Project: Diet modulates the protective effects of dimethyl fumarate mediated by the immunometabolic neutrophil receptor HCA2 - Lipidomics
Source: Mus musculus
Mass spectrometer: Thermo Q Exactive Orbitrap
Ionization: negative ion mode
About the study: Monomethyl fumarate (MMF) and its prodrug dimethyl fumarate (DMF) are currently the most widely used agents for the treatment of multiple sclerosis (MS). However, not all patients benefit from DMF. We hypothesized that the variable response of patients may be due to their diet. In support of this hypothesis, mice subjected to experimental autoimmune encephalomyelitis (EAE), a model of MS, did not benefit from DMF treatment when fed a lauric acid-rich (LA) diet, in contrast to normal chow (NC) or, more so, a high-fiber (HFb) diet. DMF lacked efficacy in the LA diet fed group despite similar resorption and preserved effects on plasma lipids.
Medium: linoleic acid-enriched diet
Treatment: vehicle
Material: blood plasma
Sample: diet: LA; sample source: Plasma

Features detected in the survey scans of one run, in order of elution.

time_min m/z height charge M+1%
13.58 1334.537 2.1e5 1 65
13.58 854.556 1.9e5 1 47
13.58 984.569 1.8e5 - -
13.58 1052.555 1.7e5 1 80
13.58 566.553 1.5e5 - -
13.58 1008.617 1.4e5 1 51
13.58 1076.604 1.4e5 1 48
13.58 1120.542 1.4e5 1 76
13.58 1200.571 1.1e5 - -
13.58 1402.523 1.1e5 1 68
13.58 2013.188 1.0e5 - -
13.58 1188.530 9.7e4 1 75
13.58 1079.578 8.9e4 - -
13.58 1470.511 8.6e4 1 61
13.58 1127.615 8.6e4 - -
13.58 1212.581 8.5e4 1 63
13.58 1280.565 7.8e4 1 56
13.58 832.674 7.7e4 - -
13.58 1056.572 7.4e4 - -
13.58 1256.516 6.4e4 1 89
13.58 1215.554 6.3e4 - -
13.58 2149.162 4.9e4 - -
13.58 851.602 4.5e4 - -
13.58 1102.546 4.5e4 - -
13.58 852.575 4.3e4 - -
13.58 874.646 3.7e4 - -
13.63 1034.740 3.7e5 1 61
13.63 862.599 2.8e5 1 51
13.63 988.734 1.5e5 - -
13.63 1144.592 9.2e4 1 77
13.63 764.563 8.7e4 - -
13.63 1147.564 7.4e4 - -
13.63 1192.544 6.1e4 - -
13.63 1106.621 5.4e4 - -
13.63 1174.605 4.4e4 - -
13.67 609.560 5.7e5 1 41
13.67 794.574 4.0e5 1 46
13.67 563.554 2.5e5 1 41
13.67 800.610 1.6e5 - -
13.67 805.646 1.3e5 - -
13.67 943.604 7.3e4 - -
13.67 988.585 4.6e4 - -
13.67 930.587 4.3e4 - -
13.72 875.689 1.0e6 1 55
13.72 870.625 7.5e5 1 55
13.72 1199.566 2.9e5 - -
13.72 890.632 2.4e5 1 47
13.72 943.676 2.4e5 1 45
13.72 938.614 1.1e5 1 66
13.72 668.519 6.9e4 - -
13.72 1348.555 6.2e4 - -
13.72 1336.546 5.9e4 - -
13.77 979.638 7.5e5 1 57
13.77 836.584 5.8e5 1 48
13.77 1047.626 4.7e5 1 56
13.77 1115.614 3.1e5 1 59
13.77 1183.601 2.3e5 1 43
13.77 1355.844 1.4e5 1 74
13.77 1251.588 1.3e5 - -
13.77 815.666 1.2e5 - -
13.77 1011.665 1.0e5 - -
13.77 1657.285 9.6e4 1 106
13.77 762.568 8.1e4 - -
13.77 1129.629 6.0e4 - -
13.77 1387.566 5.9e4 - -
13.77 905.582 5.8e4 - -
13.77 1699.261 4.5e4 - -
13.83 783.641 1.1e6 1 47
13.83 636.596 4.9e5 1 39
13.83 754.578 4.4e5 1 48
13.83 870.669 3.7e5 - -
13.83 816.616 3.1e5 - -
13.83 682.601 3.0e5 1 49
13.83 1537.382 2.6e5 - -
13.83 894.630 2.1e5 1 63
13.83 1387.872 2.0e5 1 73
13.83 1646.977 1.9e5 1 105
13.83 2283.513 1.8e5 - -
13.83 896.686 1.5e5 - -
13.83 1510.900 1.4e5 1 86
13.83 1550.895 1.2e5 1 84
13.83 926.917 1.1e5 2 74
13.83 1469.703 9.1e4 1 52
13.83 2257.497 9.1e4 - -
13.83 960.912 8.0e4 2 100
13.83 994.905 7.5e4 - -
13.83 1618.888 7.1e4 1 98
13.83 672.574 5.7e4 - -
13.83 716.563 5.4e4 - -
13.87 656.586 1.2e6 1 46
13.87 878.653 1.0e6 1 52
13.87 1604.867 9.4e5 1 94
13.87 932.708 6.9e5 1 56
13.87 666.512 6.2e5 - -
13.87 905.672 5.8e5 - -
13.87 1008.724 4.8e5 1 57
13.87 1672.856 4.0e5 1 86
13.87 1469.394 3.8e5 1 62
13.87 1503.387 3.3e5 1 40
13.87 1024.658 3.1e5 1 48
